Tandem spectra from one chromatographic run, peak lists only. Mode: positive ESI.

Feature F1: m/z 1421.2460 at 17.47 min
mz,intensity
308.9584,663
373.7684,550
644.0257,863
754.9819,707
1190.7329,999
1220.1058,656

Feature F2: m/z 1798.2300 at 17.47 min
mz,intensity
126.0552,293
144.0652,62
209.1899,270
225.0424,42
242.0420,70
276.2315,64
304.2269,999
334.2378,442
352.2475,77
432.2128,77
450.2254,267
560.4294,117
676.4202,49
713.5580,43
886.6189,261

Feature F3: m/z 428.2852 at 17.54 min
mz,intensity
215.7662,12
325.3299,14
372.2226,16
428.2843,999

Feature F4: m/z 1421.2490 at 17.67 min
mz,intensity
222.2193,877
296.7011,805
426.9562,999
454.2831,919
592.2435,984

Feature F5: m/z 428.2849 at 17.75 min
mz,intensity
216.3593,21
325.3314,5
372.2218,17
428.2847,999

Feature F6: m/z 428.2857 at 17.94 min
mz,intensity
61.0016,10
372.2205,13
428.2849,999

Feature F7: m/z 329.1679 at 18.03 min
mz,intensity
104.8776,8
154.1253,9
215.1665,8
216.7654,29
268.2650,10
313.0522,27
329.1677,999

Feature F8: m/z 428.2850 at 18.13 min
mz,intensity
215.7557,27
372.2212,18
428.2842,999

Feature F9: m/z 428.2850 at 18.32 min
mz,intensity
215.7569,29
233.2756,6
317.9091,6
372.2214,10
428.2844,999

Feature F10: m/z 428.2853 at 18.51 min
mz,intensity
65.9629,5
147.1588,6
202.1043,6
215.7614,27
372.2220,17
385.2492,6
428.2849,999

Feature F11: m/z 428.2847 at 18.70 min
mz,intensity
77.0804,5
180.0460,6
215.7527,35
302.1953,7
332.9219,5
353.0676,6
372.2215,20
385.0616,5
428.2842,999

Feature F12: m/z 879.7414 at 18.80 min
mz,intensity
83.0864,58
95.0858,91
188.8730,64
259.1729,67
464.5119,63
545.6943,57
597.4833,119
623.4962,93
641.6229,72
879.7386,999

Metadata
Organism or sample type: Mus musculus
MS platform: Thermo Q Exactive HF-X Orbitrap
This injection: extract: water/methanol/MTBE liquid-liquid partition; method: reversed phase C18 lipidomics, positive/negative switching; genotype: wild type; strain: C57BL/6J; material: liver; chromatography: Reversed phase; Acquity BEH C18 (100 x 2.1mm, 1.7um)
Study: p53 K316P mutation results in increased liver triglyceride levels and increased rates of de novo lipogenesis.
